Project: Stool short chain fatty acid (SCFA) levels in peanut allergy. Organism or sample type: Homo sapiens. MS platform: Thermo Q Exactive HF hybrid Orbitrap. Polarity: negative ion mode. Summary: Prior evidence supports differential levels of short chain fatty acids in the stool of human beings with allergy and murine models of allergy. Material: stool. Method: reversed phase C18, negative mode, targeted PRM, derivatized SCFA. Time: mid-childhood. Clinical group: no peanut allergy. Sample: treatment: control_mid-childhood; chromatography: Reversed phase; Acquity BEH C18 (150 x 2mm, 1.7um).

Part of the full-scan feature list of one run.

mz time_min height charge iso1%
233.9466 9.39 7.4e3 - -
343.1221 9.39 6.7e3 - -
216.8533 9.39 6.7e3 - -
292.9089 9.39 5.5e3 - -
215.9297 9.40 1.6e4 - -
435.1498 9.40 9.6e3 - -
282.9535 9.40 7.0e3 - -
402.1862 9.40 6.1e3 - -
283.9469 9.40 5.3e3 - -
257.1029 9.40 4.6e3 - -
160.9145 9.40 3.9e3 - -
365.8834 9.40 2.0e4 - -
327.1272 9.40 6.1e3 - -
196.9755 9.40 5.8e3 - -
384.1527 9.40 5.2e3 - -
312.1357 9.40 4.5e3 - -
261.9196 9.40 4.1e3 - -
168.0294 9.41 4.1e3 - -
311.8519 9.41 3.8e3 - -
189.9204 9.41 9.0e3 - -
356.8306 9.41 8.5e3 - -
364.8778 9.41 4.9e3 - -
237.8973 9.41 4.9e3 - -
222.8988 9.41 4.0e3 - -
167.8358 9.42 1.2e4 - -
166.9259 9.42 4.6e3 - -
342.8727 9.42 3.7e3 - -
332.0770 9.42 1.2e4 - -
187.9411 9.42 6.1e3 - -
428.9784 9.42 5.9e3 - -
263.8893 9.42 4.1e3 - -
174.0012 9.42 4.0e3 - -
187.0968 9.43 1.0e4 - -
235.8611 9.43 9.1e3 - -
160.9345 9.43 8.4e3 - -
426.9624 9.43 6.2e3 - -
466.9524 9.43 6.2e3 - -
250.1447 9.43 6.0e3 - -
428.9605 9.43 4.9e3 - -
435.0439 9.43 4.7e3 - -
427.9703 9.43 4.3e3 - -
259.8559 9.43 4.2e3 - -
324.8821 9.43 4.1e3 - -
215.8680 9.43 1.2e4 - -
171.0654 9.43 9.4e3 - -
217.8651 9.43 8.9e3 - -
222.9107 9.43 7.0e3 - -
425.1619 9.43 6.2e3 - -
476.0022 9.43 6.2e3 - -
464.9548 9.43 6.1e3 - -
334.1409 9.43 6.0e3 - -
477.0105 9.43 6.0e3 - -
229.9370 9.43 4.9e3 - -
183.9124 9.43 4.6e3 - -
467.0545 9.43 4.3e3 - -
171.8310 9.44 4.5e3 - -
207.8362 9.44 9.0e3 - -
320.8709 9.44 4.7e3 - -
311.1323 9.44 2.0e4 - -
301.9182 9.44 1.3e4 - -
205.8392 9.44 9.1e3 - -
433.8712 9.44 8.9e3 - -
163.8965 9.44 8.8e3 - -
209.9184 9.44 5.7e3 - -
165.8935 9.44 4.1e3 - -
154.8975 9.44 3.6e3 - -
159.1017 9.45 4.6e3 - -
417.1166 9.45 2.0e4 1 17
265.9106 9.45 1.8e4 - -
293.8848 9.45 9.8e3 - -
169.8328 9.45 9.1e3 - -
193.9316 9.45 5.7e3 - -
418.1622 9.45 4.2e3 - -
307.8749 9.46 4.7e3 - -
194.9052 9.46 3.8e3 - -
224.9210 9.46 7.0e3 - -
370.1045 9.46 6.9e3 - -
157.8715 9.46 6.3e3 - -
463.0777 9.47 1.0e4 - -
490.0967 9.47 9.2e3 - -
280.8983 9.47 7.5e3 - -
383.2077 9.47 5.0e3 - -
184.8954 9.47 4.1e3 - -
495.0884 9.47 1.7e4 - -
304.9175 9.47 6.8e3 - -
438.8738 9.47 5.0e3 - -
324.8588 9.47 4.9e3 - -
253.1444 9.47 4.0e3 - -
247.9235 9.48 1.0e4 - -
307.8905 9.48 9.3e3 - -
170.9846 9.48 7.8e3 - -
478.1329 9.48 7.5e3 - -
318.8749 9.48 7.5e3 - -
227.1285 9.48 6.9e3 - -
342.9476 9.48 3.6e3 - -
371.1533 9.49 2.3e4 - -
459.1271 9.49 1.1e4 - -
483.1246 9.49 5.9e3 - -
222.8988 9.49 5.6e3 - -
219.9227 9.49 5.3e3 - -
261.8923 9.49 4.5e3 - -
345.8641 9.49 4.3e3 - -
176.8165 9.49 1.3e4 - -
190.9466 9.49 6.8e3 - -
395.9085 9.49 6.8e3 - -
193.9261 9.49 6.3e3 - -
213.9106 9.49 5.6e3 - -
173.1175 9.49 5.5e3 - -
335.8963 9.49 5.1e3 - -
288.9531 9.49 5.0e3 - -
390.9015 9.49 4.8e3 - -
248.8995 9.49 3.9e3 - -
235.9912 9.50 8.3e3 - -
468.8967 9.50 7.4e3 - -
166.9258 9.50 5.6e3 - -
343.9060 9.50 1.4e4 - -
201.9318 9.50 5.7e3 - -
362.8756 9.51 1.3e4 - -
401.9255 9.51 9.8e3 - -
162.0187 9.51 8.0e3 - -
174.9141 9.51 7.4e3 - -
330.8992 9.51 1.8e4 - -
363.9878 9.51 1.7e4 - -
376.0134 9.53 1.9e4 - -
400.9088 9.53 1.9e4 - -
152.0455 9.54 2.5e4 - -
442.0040 9.54 2.5e4 - -
274.0932 9.54 2.3e4 - -
450.0371 9.54 2.1e4 - -
212.8814 9.54 1.6e4 - -
382.0499 9.54 2.5e4 - -
339.0477 9.54 2.0e4 - -
315.1390 9.55 2.6e4 - -
215.0094 9.55 2.5e4 - -
303.1162 9.55 2.5e4 - -
339.0140 9.55 2.0e4 - -
349.0485 9.55 1.9e4 - -
416.0282 9.55 1.7e4 - -
371.2015 9.56 1.6e4 - -
362.9408 9.56 2.0e4 - -
380.0510 9.56 1.6e4 - -
304.0913 9.58 2.6e4 - -
352.1094 9.58 2.5e4 - -
196.9463 9.58 1.9e4 - -
157.8714 9.58 1.1e4 - -
449.0140 9.58 2.1e4 - -
234.7612 9.58 1.1e4 - -
151.0390 9.58 9.6e3 - -
442.0041 9.58 9.2e3 - -
332.9948 9.59 2.1e4 - -
359.1535 9.59 1.6e4 - -
329.2333 9.59 1.1e4 - -
266.1306 9.59 2.6e4 - -
182.9878 9.59 5.9e3 - -
380.1237 9.60 1.7e4 - -
154.9731 9.60 4.7e3 - -
342.0511 9.60 4.4e3 - -
232.7636 9.60 1.4e4 - -
429.1527 9.60 1.1e4 - -
180.8120 9.60 7.8e3 - -
174.9960 9.60 6.8e3 - -
343.1221 9.60 5.7e3 - -
181.0154 9.60 5.1e3 - -
302.1077 9.60 4.6e3 - -
156.8939 9.60 4.0e3 - -
239.0554 9.61 2.5e4 - -
284.9246 9.61 4.7e3 - -
356.8878 9.61 4.0e3 - -
166.9259 9.61 4.9e3 - -
313.1397 9.61 4.6e3 - -
225.1492 9.61 4.4e3 - -
327.8592 9.61 4.3e3 - -
227.1285 9.62 9.9e3 - -
242.1759 9.62 5.1e3 - -
334.9114 9.62 5.0e3 - -
322.8931 9.62 4.0e3 - -
390.9015 9.62 3.8e3 - -
274.8855 9.62 3.7e3 - -
157.8713 9.63 6.0e3 - -
171.8311 9.63 5.1e3 - -
194.9052 9.63 4.5e3 - -
315.8332 9.63 3.9e3 - -
324.8822 9.63 3.7e3 - -
388.8588 9.63 3.7e3 - -
197.9396 9.63 6.5e3 - -
308.1563 9.63 5.6e3 - -
184.8952 9.63 4.1e3 - -
248.8997 9.63 4.0e3 - -
228.9938 9.63 4.0e3 - -
241.1442 9.64 1.6e4 - -
235.9900 9.64 9.7e3 - -
438.2791 9.64 6.0e3 - -
273.9233 9.64 4.5e3 - -
165.8936 9.64 4.1e3 - -
236.8776 9.64 3.6e3 - -
185.0812 9.65 3.7e3 - -
341.1428 9.65 1.3e4 - -
352.8721 9.65 5.2e3 - -
410.8603 9.65 4.0e3 - -
180.8122 9.65 3.7e3 - -
171.9799 9.66 9.0e3 - -
254.9208 9.66 6.4e3 - -
218.8533 9.66 4.8e3 - -
261.0992 9.67 1.6e4 - -
307.1048 9.67 1.4e4 - -
375.0922 9.67 6.4e3 - -
265.0306 9.67 4.5e3 - -
387.1146 9.67 4.2e3 - -
199.0969 9.67 3.7e3 - -
159.8929 9.67 4.6e3 - -
240.9105 9.67 3.9e3 - -
393.8495 9.67 3.8e3 - -
187.8881 9.67 3.7e3 - -
180.9292 9.68 4.8e3 - -
235.8613 9.69 9.3e3 - -
207.8773 9.69 3.7e3 - -
287.9126 9.69 3.7e3 - -
157.8715 9.70 5.2e3 - -
295.8817 9.70 4.1e3 - -
259.0682 9.70 4.0e3 - -
437.2757 9.70 2.0e4 - -
345.8641 9.70 3.8e3 - -
447.8085 9.71 4.2e3 - -
369.8609 9.71 3.7e3 - -
309.0994 9.71 5.2e3 - -
365.8491 9.71 3.7e3 - -
157.8713 9.72 5.9e3 - -
432.0852 9.72 4.4e3 - -
440.1325 9.72 5.1e3 - -
198.0787 9.72 4.1e3 - -
222.9153 9.73 3.9e3 - -
315.0737 9.73 2.2e4 1 18
336.1566 9.73 1.4e4 - -
188.8869 9.73 3.7e3 - -
208.9604 9.73 3.6e3 - -
429.0664 9.74 4.2e3 - -
355.8616 9.74 3.8e3 - -
196.9463 9.74 1.5e4 - -
235.9892 9.74 9.1e3 - -
154.9895 9.74 4.5e3 - -
157.8710 9.74 6.0e3 - -
369.8610 9.74 4.3e3 - -
254.8920 9.74 3.6e3 - -
342.8248 9.75 3.7e3 - -
160.9145 9.75 3.6e3 - -
327.1910 9.76 3.7e3 - -
429.1528 9.76 7.5e3 - -
157.8712 9.76 5.6e3 - -
431.2286 9.76 5.5e3 - -
311.8519 9.76 4.5e3 - -
399.1310 9.76 4.3e3 - -
322.8931 9.77 4.6e3 - -
154.9730 9.77 4.1e3 - -
306.0343 9.77 1.4e4 - -
235.9901 9.77 9.0e3 - -
181.0862 9.77 5.5e3 - -
277.9064 9.77 4.3e3 - -
268.8684 9.77 4.1e3 - -
236.8871 9.77 3.7e3 - -
174.9960 9.77 5.7e3 - -
171.8312 9.78 5.5e3 - -
393.8494 9.78 4.8e3 - -
240.9105 9.78 4.3e3 - -
284.9246 9.78 4.1e3 - -
159.8859 9.78 4.0e3 - -
366.8748 9.78 3.9e3 - -
343.1584 9.78 2.0e4 1 21
342.9475 9.78 4.2e3 - -
450.2247 9.79 8.9e3 - -
360.1727 9.79 7.0e3 - -
388.8587 9.79 4.1e3 - -
334.9113 9.79 4.0e3 - -
475.8372 9.80 3.6e3 - -
371.1898 9.80 4.3e3 - -
336.0449 9.81 9.9e3 - -
159.1017 9.81 3.6e3 - -
257.9085 9.82 4.6e3 - -
355.1413 9.83 2.2e4 1 21
166.9259 9.83 4.5e3 - -
351.9007 9.83 4.3e3 - -
235.9901 9.84 8.4e3 - -
263.8894 9.84 4.6e3 - -
420.8595 9.84 3.8e3 - -
174.9802 9.84 3.6e3 - -
174.9256 9.84 3.6e3 - -
445.8316 9.84 4.0e3 - -
377.8669 9.84 3.6e3 - -
439.2815 9.84 4.4e3 - -
199.0969 9.84 4.1e3 - -
287.9706 9.85 1.3e4 - -
218.8533 9.85 4.0e3 - -
315.8332 9.85 3.7e3 - -
390.9015 9.85 3.6e3 - -
159.9382 9.85 3.6e3 - -
390.1672 9.86 8.9e3 - -
254.1760 9.86 7.5e3 - -
156.8940 9.86 3.9e3 - -
160.9148 9.86 3.7e3 - -
320.8710 9.87 4.3e3 - -
475.8373 9.87 3.8e3 - -
157.8714 9.88 5.6e3 - -
150.9818 9.88 5.4e3 - -
369.9795 9.88 4.4e3 - -
375.8442 9.88 3.7e3 - -
196.9463 9.89 1.3e4 - -
232.7636 9.89 1.1e4 - -
355.1221 9.89 4.3e3 - -
343.8935 9.89 4.0e3 - -
389.1079 9.89 2.3e4 1 20
370.9742 9.89 1.2e4 - -
311.0917 9.89 9.1e3 - -
234.7612 9.89 8.1e3 - -
361.9849 9.89 7.3e3 - -
237.8973 9.89 5.9e3 - -
174.9963 9.89 5.9e3 - -
368.0557 9.89 5.4e3 - -
466.8739 9.89 5.0e3 - -
180.8121 9.89 4.6e3 - -
175.8865 9.89 3.6e3 - -
388.0243 9.90 1.8e4 - -
230.7660 9.90 1.1e4 - -
368.0652 9.90 7.1e3 - -
377.0079 9.90 6.6e3 - -
378.0159 9.90 5.8e3 - -
248.8998 9.90 3.6e3 - -
316.0937 9.90 2.1e4 - -
415.0108 9.90 1.7e4 - -
406.0633 9.90 9.0e3 - -
286.9122 9.90 5.7e3 - -
180.8989 9.90 5.6e3 - -
197.0601 9.90 5.1e3 - -
299.1594 9.90 5.1e3 - -
178.0250 9.90 4.3e3 - -
329.1597 9.90 4.1e3 - -
264.8593 9.90 3.6e3 - -
482.9983 9.91 2.2e4 1 15
372.0135 9.91 1.4e4 - -
222.8988 9.91 5.5e3 - -
404.9820 9.91 5.1e3 - -
327.8592 9.91 5.0e3 - -
440.0011 9.91 4.5e3 - -
284.9246 9.91 4.2e3 - -
355.8618 9.91 4.1e3 - -
371.9823 9.91 5.7e3 - -
374.0090 9.91 5.0e3 - -
387.1146 9.91 4.9e3 - -
239.1283 9.91 4.1e3 - -
272.0920 9.91 1.0e4 - -
325.9064 9.91 5.9e3 - -
157.8710 9.91 5.1e3 - -
244.9476 9.91 5.0e3 - -
363.9811 9.91 4.2e3 - -
432.8653 9.91 3.8e3 - -
439.2814 9.92 5.6e3 - -
314.8507 9.92 4.9e3 - -
154.9895 9.92 4.6e3 - -
324.8587 9.92 4.4e3 - -
290.8985 9.92 4.0e3 - -
265.0306 9.92 3.8e3 - -
187.9337 9.92 4.5e3 - -
312.2475 9.92 4.1e3 - -
155.9305 9.92 4.1e3 - -
213.0552 9.93 5.1e3 - -
156.8940 9.93 3.8e3 - -
165.8935 9.93 3.7e3 - -
395.1509 9.93 6.5e3 - -
184.8890 9.93 5.0e3 - -
356.8878 9.93 4.5e3 - -
337.8887 9.93 4.3e3 - -
228.9599 9.94 4.7e3 - -
174.9255 9.94 3.7e3 - -
196.9463 9.94 1.1e4 - -
325.1659 9.94 6.1e3 - -
195.9241 9.94 5.4e3 - -
431.2286 9.94 3.6e3 - -
371.1533 9.95 2.3e4 1 23
157.8711 9.95 4.9e3 - -
329.1596 9.95 4.2e3 - -
252.8834 9.95 3.9e3 - -
318.9521 9.95 3.8e3 - -
235.8632 9.95 8.4e3 - -
160.9145 9.95 3.7e3 - -
209.8333 9.96 4.5e3 - -
322.8930 9.96 4.1e3 - -
478.1620 9.96 4.9e3 - -
188.8869 9.96 4.0e3 - -
150.9459 9.96 3.9e3 - -
254.8919 9.96 4.5e3 - -
334.9113 9.96 4.0e3 - -
308.1252 9.97 7.9e3 - -
171.8310 9.97 5.0e3 - -
273.9233 9.97 4.6e3 - -
369.8609 9.97 4.2e3 - -
235.9896 9.98 9.5e3 - -
159.8858 9.98 3.9e3 - -
173.1175 9.98 3.7e3 - -
277.9063 9.98 3.7e3 - -
301.1557 9.98 7.9e3 - -
341.1429 9.98 1.1e4 - -
229.9007 9.98 3.7e3 - -
